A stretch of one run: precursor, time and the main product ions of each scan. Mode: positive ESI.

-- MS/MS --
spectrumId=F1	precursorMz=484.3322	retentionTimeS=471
# mz, Abund
83.0851, 33
85.1045, 39
87.0483, 31
89.0598, 50
95.0848, 61
113.1302, 37
144.0757, 46
166.0927, 61
170.1947, 25
175.1012, 34
175.1301, 34
177.1153, 40
187.1494, 31
188.0843, 36
199.1284, 24
199.1661, 25
234.1892, 29
267.2672, 74
268.2694, 27
283.1758, 24
311.2251, 27
311.2945, 999
311.3482, 36
312.3003, 326
313.2992, 36
338.2421, 33
398.2579, 25
421.2576, 38
434.1965, 26
436.2227, 30
463.2561, 25
481.2443, 50
481.3558, 40
482.2697, 66

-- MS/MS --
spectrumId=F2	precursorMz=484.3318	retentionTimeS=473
# mz, Abund
83.0845, 25
85.1018, 40
87.0449, 29
89.0593, 72
97.1012, 40
99.1145, 38
117.0872, 33
123.1135, 23
133.0897, 44
144.0717, 23
166.0892, 28
171.0161, 22
173.1598, 23
185.1332, 24
199.1314, 40
221.0611, 23
236.8243, 23
267.2671, 52
268.2718, 34
304.0870, 21
311.2469, 34
311.2951, 999
312.2639, 31
312.2988, 289
313.3028, 64
351.1950, 39
365.7546, 21
377.2184, 66
421.2641, 25
481.3421, 26
482.2701, 24
482.3422, 40

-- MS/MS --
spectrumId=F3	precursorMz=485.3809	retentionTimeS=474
# mz, Abund
83.0834, 53
95.0875, 59
99.1140, 36
117.0903, 63
123.1049, 46
134.0919, 42
154.0545, 44
167.1439, 76
227.1655, 44
255.2427, 55
311.2960, 729
312.2402, 42
312.2994, 82
321.7472, 57
357.3019, 57
388.8591, 36
401.8136, 51
451.3517, 49
481.2767, 34
482.3603, 51
483.3436, 95
485.3785, 999

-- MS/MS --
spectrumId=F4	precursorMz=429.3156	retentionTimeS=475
# mz, Abund
80.0563, 71
85.0636, 69
85.1038, 53
89.0598, 285
111.0723, 51
123.1198, 47
133.0872, 285
138.0876, 45
167.0669, 57
175.1541, 43
177.1096, 275
178.1184, 45
183.1100, 49
207.1172, 63
219.1216, 49
221.1360, 51
267.1801, 47
267.2647, 124
268.2681, 43
309.1823, 43
309.2108, 39
310.0626, 39
311.2960, 999
311.7900, 37
312.3016, 147
313.0822, 35
369.3036, 37
371.2196, 33
410.3740, 47
413.2529, 69
426.7637, 51
427.2916, 110

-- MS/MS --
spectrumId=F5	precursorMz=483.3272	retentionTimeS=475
# mz, Abund
87.0430, 110
109.1021, 110
165.1660, 80
173.1506, 52
181.1261, 64
199.1741, 95
233.1785, 98
243.3079, 98
284.2788, 86
311.2898, 193
314.2734, 55
368.2694, 58
369.2651, 52
426.3483, 80
429.2347, 89
432.2530, 74
481.3398, 135
481.4754, 58
481.5557, 74
483.3275, 999

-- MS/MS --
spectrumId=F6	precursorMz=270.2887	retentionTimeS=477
# mz, Abund
85.0994, 968
136.1690, 999
191.1774, 968
212.1938, 593

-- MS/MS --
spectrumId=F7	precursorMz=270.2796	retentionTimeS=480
# mz, Abund
113.0954, 64
210.2184, 64
252.2012, 54
270.2808, 999

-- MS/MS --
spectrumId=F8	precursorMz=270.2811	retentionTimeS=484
# mz, Abund
200.4692, 52
254.5796, 37
270.2813, 999

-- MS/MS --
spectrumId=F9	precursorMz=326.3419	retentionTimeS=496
# mz, Abund
81.0571, 68
97.0977, 102
98.9830, 126
113.0600, 102
123.1163, 78
156.1379, 71
165.1617, 85
171.1210, 75
237.1071, 71
282.3304, 95
284.2960, 177
310.2740, 105
311.1600, 68
324.2900, 139
326.3387, 999

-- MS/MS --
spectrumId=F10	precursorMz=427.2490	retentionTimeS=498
# mz, Abund
79.0537, 42
83.0857, 26
85.0990, 37
109.1022, 999
110.1053, 102
111.1140, 55
127.1125, 203
133.0870, 65
137.0920, 48
142.1247, 31
149.0753, 38
157.9684, 46
179.0038, 38
197.0114, 38
210.9916, 40
216.9621, 38
234.1742, 32
240.2629, 28
245.0444, 48
247.0107, 38
249.0118, 28
267.2696, 94
337.3327, 25
343.1841, 29
347.1512, 34
382.2899, 34
393.3686, 52
411.3856, 48
425.3266, 51
427.2515, 91

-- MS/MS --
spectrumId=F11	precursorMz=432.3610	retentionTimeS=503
# mz, Abund
98.9838, 999
116.9985, 40
135.0798, 104
145.1236, 38
164.0850, 47
183.1378, 52
184.9867, 34
191.1067, 212
192.1101, 102
194.9928, 65
211.9939, 41
231.1292, 36
232.9938, 59
267.1713, 59
268.0930, 49
288.8285, 31
309.2757, 43
311.2896, 47
397.3389, 68
413.3192, 47
415.3484, 34
432.3633, 120

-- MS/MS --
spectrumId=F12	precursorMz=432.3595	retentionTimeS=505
# mz, Abund
85.0981, 55
98.9852, 999
101.0058, 26
116.9956, 81
125.1321, 26
135.0859, 50
151.0777, 62
151.1465, 44
179.1816, 36
190.8860, 26
191.1105, 102
197.0108, 28
213.0032, 44
219.1408, 37
247.0668, 37
281.0654, 36
281.1019, 32
432.3626, 101

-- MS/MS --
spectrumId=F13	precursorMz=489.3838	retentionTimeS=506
# mz, Abund
113.0547, 60
157.1215, 97
177.1127, 100
205.1136, 78
293.2998, 78
311.2939, 999
311.6785, 122
312.3025, 360
317.1754, 72
318.8515, 69
338.3205, 69
377.1131, 75
425.9965, 66
433.2530, 78
487.2924, 66
487.3285, 147
487.3968, 97
487.4513, 63

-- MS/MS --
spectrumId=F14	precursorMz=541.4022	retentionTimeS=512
# mz, Abund
85.1002, 74
87.0420, 120
113.1332, 71
117.0873, 55
133.0877, 79
175.1353, 164
206.9229, 49
208.1073, 76
216.1310, 82
223.0596, 79
236.1580, 60
251.1686, 60
253.2160, 71
259.1488, 52
266.0297, 74
275.1985, 65
282.2787, 120
283.2837, 120
283.3169, 63
301.0685, 93
311.3205, 85
313.3008, 96
327.7040, 46
355.0811, 49
356.0616, 52
372.0912, 52
373.1120, 109
421.2570, 49
462.3918, 74
538.5434, 63
538.6385, 46
538.7839, 74
539.2990, 85
539.5363, 74
541.4066, 999

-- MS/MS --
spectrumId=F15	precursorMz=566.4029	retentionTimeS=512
# mz, Abund
79.0642, 63
87.0435, 59
93.0722, 84
117.0555, 63
117.0891, 206
119.0605, 80
175.1279, 84
177.1200, 78
199.1677, 63
227.2012, 999
228.2049, 109
231.0855, 52
233.1752, 78
253.1289, 59
263.0788, 50
265.2562, 52
271.2065, 55
282.2779, 157
283.1505, 50
283.2340, 50
283.2618, 111
299.2881, 59
300.2894, 57
310.3073, 126
311.2983, 136
319.1499, 50
324.7621, 84
327.1788, 65
369.2543, 52
443.2532, 52
496.7581, 59
546.5201, 65
563.3338, 76
563.4030, 55
564.3596, 57
564.3818, 61

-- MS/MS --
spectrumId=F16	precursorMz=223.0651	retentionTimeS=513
# mz, Abund
97.1046, 500
130.9569, 500
155.9782, 403
156.9763, 999
175.9696, 403
177.9643, 615
191.0002, 365
200.1976, 384
200.9714, 864
201.7873, 365
209.0129, 423
209.9936, 442
223.0619, 442

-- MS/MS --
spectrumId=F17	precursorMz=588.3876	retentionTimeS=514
# mz, Abund
86.0606, 129
99.0823, 117
108.0880, 63
115.1105, 309
117.0905, 253
135.1043, 54
171.1408, 70
173.1616, 91
174.1541, 112
175.1316, 213
204.9786, 77
226.1761, 59
227.2026, 531
228.2088, 131
233.1721, 173
234.8871, 61
239.1920, 63
244.9263, 56
253.1479, 56
255.2345, 105
263.1982, 61
310.2271, 75
327.9693, 61
390.2531, 72
407.2744, 63
433.3080, 68
465.3523, 87
475.4255, 80
547.4963, 98
558.0344, 154
568.5051, 59
585.5379, 61
585.9085, 80
586.0502, 56
586.4026, 168
588.3840, 999

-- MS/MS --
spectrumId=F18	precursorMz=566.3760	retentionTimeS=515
# mz, Abund
90.0598, 49
102.0998, 47
103.0564, 74
115.0677, 60
117.0569, 70
117.0892, 301
131.0684, 45
160.0964, 58
181.1003, 51
200.1391, 56
225.0868, 51
227.2010, 801
255.2345, 146
281.2899, 66
282.2789, 185
283.2616, 200
285.2721, 56
286.8597, 56
293.2843, 49
299.2581, 62
299.3044, 60
309.3222, 49
310.3087, 309
311.3137, 51
312.3205, 47
315.2571, 80
327.3007, 45
327.3344, 95
397.2458, 60
464.3187, 49
531.4882, 49
563.3416, 58
563.8929, 113
564.4000, 128
566.3740, 999

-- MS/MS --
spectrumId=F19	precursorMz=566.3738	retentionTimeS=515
# mz, Abund
101.0578, 38
117.0537, 38
117.0909, 46
171.1426, 54
175.1293, 35
221.1479, 52
227.2015, 282
228.2000, 44
244.1712, 61
255.2215, 81
261.9736, 37
282.2781, 288
283.2563, 67
284.3010, 34
299.3012, 47
309.3237, 46
310.3092, 100
311.2894, 32
311.3248, 87
327.3387, 31
354.2285, 54
381.2655, 40
484.7615, 40
485.3920, 40
548.5518, 44
551.4750, 64
563.3742, 64
563.8911, 38
564.4933, 37
566.3729, 999

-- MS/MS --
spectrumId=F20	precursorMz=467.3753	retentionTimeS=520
# mz, Abund
89.0612, 151
118.0900, 157
133.0849, 121
171.1177, 145
195.1155, 206
227.1984, 163
228.1962, 121
237.2255, 115
242.1012, 139
264.2704, 139
290.1295, 157
291.0477, 97
307.2449, 176
327.0811, 151
338.2526, 103
350.3385, 157
355.3000, 145
381.3128, 127
385.2890, 170
406.2956, 145
421.3604, 242
461.9402, 115
465.3577, 133
467.3698, 999

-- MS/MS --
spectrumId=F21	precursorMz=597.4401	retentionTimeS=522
# mz, Abund
77.0616, 21
81.0325, 55
83.0348, 23
86.0628, 27
87.0439, 38
117.0527, 138
117.0934, 47
133.0826, 19
137.1102, 26
145.0821, 21
175.0967, 40
175.1329, 70
177.1130, 22
203.1201, 38
215.1561, 37
227.1299, 18
227.2023, 97
279.2083, 30
300.0577, 19
311.3012, 26
349.2556, 19
373.9292, 19
381.3481, 19
408.2987, 34
409.1117, 23
430.3703, 20
438.2385, 24
503.3045, 22
508.9919, 20
558.2856, 19
594.5954, 21
594.6403, 22
595.4499, 26
595.6077, 25
597.4355, 999

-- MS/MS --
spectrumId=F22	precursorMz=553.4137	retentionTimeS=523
# mz, Abund
77.0560, 49
87.0481, 138
115.0772, 73
117.0903, 258
129.1283, 52
157.1283, 43
163.1397, 80
175.1340, 260
177.1148, 131
186.1260, 60
191.1776, 52
198.9093, 54
204.1494, 45
209.1308, 45
215.1535, 107
232.1605, 60
233.1802, 54
255.2276, 45
281.2896, 52
282.2689, 43
282.2935, 80
283.2540, 56
284.2455, 56
300.2835, 60
304.8064, 52
311.2971, 45
312.2946, 52
465.1729, 49
502.0232, 62
503.3136, 47
505.3422, 45
550.5109, 45
550.6239, 67
551.5187, 172
551.6276, 75
553.4093, 999

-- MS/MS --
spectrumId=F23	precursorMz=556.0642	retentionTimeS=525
# mz, Abund
81.0320, 174
87.0419, 78
98.9812, 65
99.0806, 122
115.0743, 181
117.0909, 827
119.0948, 61
157.1218, 97
161.8138, 73
175.1342, 292
185.8563, 76
187.1302, 97
195.8054, 65
196.1383, 69
204.1573, 69
205.1638, 86
215.1435, 103
227.2001, 67
233.1791, 208
244.1599, 134
261.1286, 63
273.1768, 71
291.2183, 141
302.2074, 107
309.2325, 86
314.2108, 63
327.2059, 61
349.2595, 88
443.3015, 67
487.3318, 78
506.3451, 59
535.5420, 61
553.2751, 78
553.4089, 999
553.8597, 86
554.4103, 590

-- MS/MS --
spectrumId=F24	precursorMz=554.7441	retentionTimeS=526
# mz, Abund
81.0308, 349
108.0834, 166
115.0769, 263
117.0914, 999
136.9473, 146
137.1014, 109
146.1123, 117
157.1087, 132
166.1237, 74
175.1326, 467
178.1265, 89
186.1273, 89
193.1424, 103
204.1546, 97
208.9131, 72
215.1446, 229
227.1967, 260
231.8384, 74
233.1727, 243
234.1792, 123
244.1638, 206
260.1876, 89
273.1883, 74
291.2156, 123
296.2547, 92
314.2024, 74
373.2349, 83
386.7322, 89
389.2598, 126
407.8185, 92
426.3077, 132
429.2893, 80
429.3882, 86
487.3292, 160
488.3144, 77
552.5066, 86

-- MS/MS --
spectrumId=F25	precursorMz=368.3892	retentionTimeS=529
# mz, Abund
91.0604, 51
183.1842, 139
202.9985, 67
228.2332, 45
275.9834, 49
312.3181, 42
349.2589, 44
349.3259, 79
355.0751, 42
368.3910, 999

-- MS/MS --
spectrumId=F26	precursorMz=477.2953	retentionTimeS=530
# mz, Abund
84.0765, 30
98.9839, 999
116.9939, 99
117.0936, 26
133.1001, 27
137.0950, 24
183.1751, 20
253.0431, 41
267.1703, 122
268.1389, 24
268.1758, 35
285.1826, 24
365.1675, 32
366.1523, 23
435.3638, 126
436.3623, 41
460.2806, 25
474.3180, 24

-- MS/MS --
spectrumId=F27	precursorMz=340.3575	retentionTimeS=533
# mz, Abund
76.0396, 50
88.0733, 23
89.0584, 30
93.0670, 41
109.1021, 42
122.1057, 31
144.9596, 48
154.0884, 38
165.1330, 34
190.9038, 39
198.1837, 27
203.8847, 31
240.2135, 29
282.2502, 23
296.3238, 22
308.0721, 24
321.2963, 54
322.3081, 24
324.2260, 33
324.2802, 23
338.0876, 27
338.3056, 82
338.3432, 290
340.3600, 999

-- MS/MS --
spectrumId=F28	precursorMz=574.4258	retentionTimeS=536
# mz, Abund
81.0300, 234
87.0457, 97
101.0930, 78
108.0836, 150
115.0747, 156
117.0901, 999
118.0963, 250
137.0633, 81
137.1059, 105
138.0715, 91
157.1057, 75
166.1332, 113
175.1327, 658
176.1346, 75
183.1823, 94
186.1252, 620
200.1064, 91
214.2236, 102
215.1464, 212
221.1587, 185
227.1921, 75
233.1764, 373
244.1655, 218
262.2066, 126
262.7063, 94
277.0683, 97
311.2955, 137
347.1619, 75
353.0638, 78
371.2428, 105
448.2768, 89
483.3795, 83
514.8712, 86
545.3436, 94
549.2694, 83
571.4151, 228

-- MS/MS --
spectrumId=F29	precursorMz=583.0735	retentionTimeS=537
# mz, Abund
81.0318, 659
99.0821, 379
101.0600, 257
111.0847, 242
117.0893, 999
133.0871, 416
157.1021, 386
174.1264, 295
175.1310, 651
177.1144, 409
186.1249, 893
215.1465, 235
233.1798, 757
244.1721, 454
247.8296, 257
255.2323, 757
276.1501, 242
282.2834, 409
291.2163, 310
291.2336, 310
295.1920, 265
296.0800, 333
299.3026, 545
312.3271, 235
330.2204, 212
360.7542, 242
368.0885, 265
371.2299, 212
379.2279, 212
391.9698, 280
419.2946, 257
531.2469, 295
535.5195, 454
580.2513, 340
581.3787, 288
581.4226, 522

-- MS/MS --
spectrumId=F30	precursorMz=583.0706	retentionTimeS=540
# mz, Abund
81.0326, 189
87.0425, 218
108.0859, 140
117.0909, 485
133.0890, 304
161.0405, 160
177.1163, 132
217.1465, 136
227.2007, 177
228.8903, 115
229.0188, 115
237.1318, 115
244.0797, 140
244.1646, 140
247.8287, 132
253.9794, 160
273.1811, 115
279.1583, 140
282.2770, 481
283.2632, 173
308.2027, 115
311.2973, 123
324.2917, 288
342.3329, 210
371.2464, 115
380.2434, 185
409.2749, 156
429.2761, 115
505.3536, 164
524.8762, 185
558.0169, 197
560.3751, 123
561.3864, 123
580.3884, 999
580.5649, 193
580.8943, 362

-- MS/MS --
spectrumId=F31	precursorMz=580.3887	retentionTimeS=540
# mz, Abund
97.0666, 96
115.0764, 151
117.0881, 384
137.1084, 88
175.1355, 252
185.1157, 148
186.1250, 112
215.1463, 220
233.1796, 167
244.1678, 115
255.1532, 91
255.2309, 154
280.2619, 184
282.2753, 121
283.2825, 241
291.2143, 112
299.3075, 170
310.3125, 176
312.3018, 110
313.1952, 93
324.2839, 239
327.3423, 88
418.2954, 143
447.2937, 222
467.8854, 107
554.3765, 77
556.4910, 91
577.9258, 148
580.3909, 999

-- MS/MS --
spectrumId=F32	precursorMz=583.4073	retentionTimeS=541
# mz, Abund
81.0345, 480
87.0393, 99
101.1006, 90
117.0917, 532
121.0981, 109
133.0770, 86
146.1045, 86
171.1390, 179
173.1159, 96
175.1306, 179
177.1140, 93
186.1134, 96
198.9130, 115
235.1846, 90
255.1561, 106
255.2300, 141
271.2674, 90
273.1806, 141
282.2787, 371
284.1773, 90
297.2808, 96
299.2845, 99
300.2144, 106
300.3064, 96
302.7177, 115
316.2871, 93
327.9583, 112
409.7682, 150
475.1869, 109
496.3287, 141
531.2384, 186
580.3870, 925
580.5553, 282
580.8901, 999
581.2871, 154
581.3967, 221

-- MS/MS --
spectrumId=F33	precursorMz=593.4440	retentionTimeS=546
# mz, Abund
81.0294, 87
95.0468, 77
99.0813, 75
108.0855, 82
116.0750, 75
117.0905, 999
118.0917, 89
146.1127, 208
158.1280, 124
175.1330, 629
176.1349, 126
186.1263, 304
195.8070, 91
203.1323, 82
215.1426, 325
217.0010, 122
221.1356, 91
233.0852, 89
233.1763, 438
244.1658, 159
273.1941, 243
274.6999, 101
283.2533, 98
290.9501, 98
302.7140, 140
309.3286, 103
310.3104, 279
311.2859, 110
311.3110, 152
313.2066, 117
327.3419, 87
349.2567, 206
534.3900, 94
590.3854, 96
590.4584, 122
591.4108, 108

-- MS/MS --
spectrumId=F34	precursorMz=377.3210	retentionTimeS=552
# mz, Abund
101.0628, 135
119.0846, 66
124.1227, 112
125.1335, 63
143.0804, 83
155.0869, 118
156.1436, 89
157.1021, 138
159.0809, 75
159.1217, 127
163.1478, 81
195.1283, 127
199.1167, 86
209.1359, 52
211.1528, 72
213.1587, 60
234.9852, 58
251.1834, 158
252.1854, 127
253.2022, 173
320.1825, 66
328.2812, 69
347.0884, 81
361.2895, 46
375.1546, 104
375.3020, 130
377.3245, 999

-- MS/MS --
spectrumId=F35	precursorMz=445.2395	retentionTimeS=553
# mz, Abund
149.0224, 118
161.0425, 101
167.0324, 81
175.1348, 81
192.0433, 81
203.1066, 81
242.8513, 98
262.1888, 87
341.1963, 111
350.0742, 81
359.1201, 64
399.1163, 71
399.2199, 209
402.2727, 61
412.3585, 77
424.3565, 61
430.0858, 77
430.3403, 57
443.2949, 252
443.3344, 609
445.2406, 999

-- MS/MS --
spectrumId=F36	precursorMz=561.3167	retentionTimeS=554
# mz, Abund
87.0435, 113
95.9025, 81
104.0952, 39
116.9989, 48
124.0839, 42
125.0845, 62
133.0898, 129
145.0264, 46
171.1390, 78
175.1306, 60
192.1412, 48
203.1748, 60
207.2061, 74
233.1733, 90
235.2011, 55
257.1562, 39
261.1669, 44
281.2907, 145
282.2344, 62
282.2787, 639
290.8060, 53
299.3016, 53
309.3254, 136
310.3120, 875
327.3459, 168
490.0184, 205
513.3212, 65
515.3274, 67
516.3278, 51
540.5217, 42
545.4576, 53
558.4659, 74
559.2451, 55
559.3790, 999
559.5160, 78
561.3226, 434

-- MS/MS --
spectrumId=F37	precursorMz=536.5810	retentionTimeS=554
# mz, Abund
87.0451, 64
101.0721, 79
172.1038, 73
177.1402, 93
183.2118, 99
191.9771, 99
198.9114, 64
199.8889, 79
210.0143, 70
225.0386, 61
230.8954, 90
250.2467, 87
267.1766, 87
281.2940, 271
282.1559, 64
282.2361, 67
282.2796, 999
282.3121, 114
283.2826, 154
285.3069, 61
299.0573, 73
299.3010, 166
355.0687, 119
370.0744, 61
371.0984, 82
395.2684, 114
431.1936, 79
457.3546, 67
472.1763, 93
475.2842, 61
489.8067, 93
493.2139, 61
533.3400, 128
533.5496, 79
534.5793, 114
536.5795, 717

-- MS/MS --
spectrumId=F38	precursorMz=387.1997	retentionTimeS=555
# mz, Abund
110.0644, 59
135.1211, 92
143.1098, 52
149.1361, 73
168.0745, 71
249.1815, 50
255.0911, 42
308.8318, 66
339.3463, 151
340.3499, 54
341.1950, 283
345.1198, 52
372.2291, 52
385.2679, 234
385.3489, 139
387.1984, 999

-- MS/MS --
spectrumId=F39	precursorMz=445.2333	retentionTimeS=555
# mz, Abund
107.9693, 50
117.0904, 68
135.0650, 86
145.0909, 70
150.0494, 65
156.0164, 76
157.1167, 65
163.0759, 68
165.0920, 50
166.0585, 99
174.0484, 73
190.8326, 73
205.2001, 125
216.1115, 60
218.1327, 76
220.8798, 44
267.1846, 47
341.2049, 50
345.8485, 55
359.0273, 50
399.2368, 128
408.3386, 50
429.0580, 42
430.1075, 76
443.2215, 65
443.3051, 102
443.3408, 347
445.2392, 999

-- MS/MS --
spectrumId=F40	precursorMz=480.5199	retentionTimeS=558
# mz, Abund
98.9841, 294
100.9893, 51
145.0851, 79
155.0320, 40
189.9884, 36
195.1209, 28
203.1265, 47
221.1443, 36
225.2244, 50
228.2346, 39
254.1479, 33
256.2702, 76
261.1672, 45
267.1711, 50
283.1758, 25
284.2937, 96
301.8327, 26
311.0618, 50
311.1354, 34
312.1440, 34
318.0359, 45
327.3321, 39
435.3953, 76
438.1902, 33
477.4452, 25
478.5097, 53
480.5146, 999

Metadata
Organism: Homo sapiens
Acquired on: maXis impact HD
Preparation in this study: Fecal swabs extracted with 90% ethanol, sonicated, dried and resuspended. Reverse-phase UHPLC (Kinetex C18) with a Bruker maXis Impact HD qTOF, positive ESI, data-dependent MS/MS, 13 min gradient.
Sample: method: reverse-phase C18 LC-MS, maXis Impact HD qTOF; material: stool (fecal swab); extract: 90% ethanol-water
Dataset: American Gut Phase 1 - Metabolomics
Accession: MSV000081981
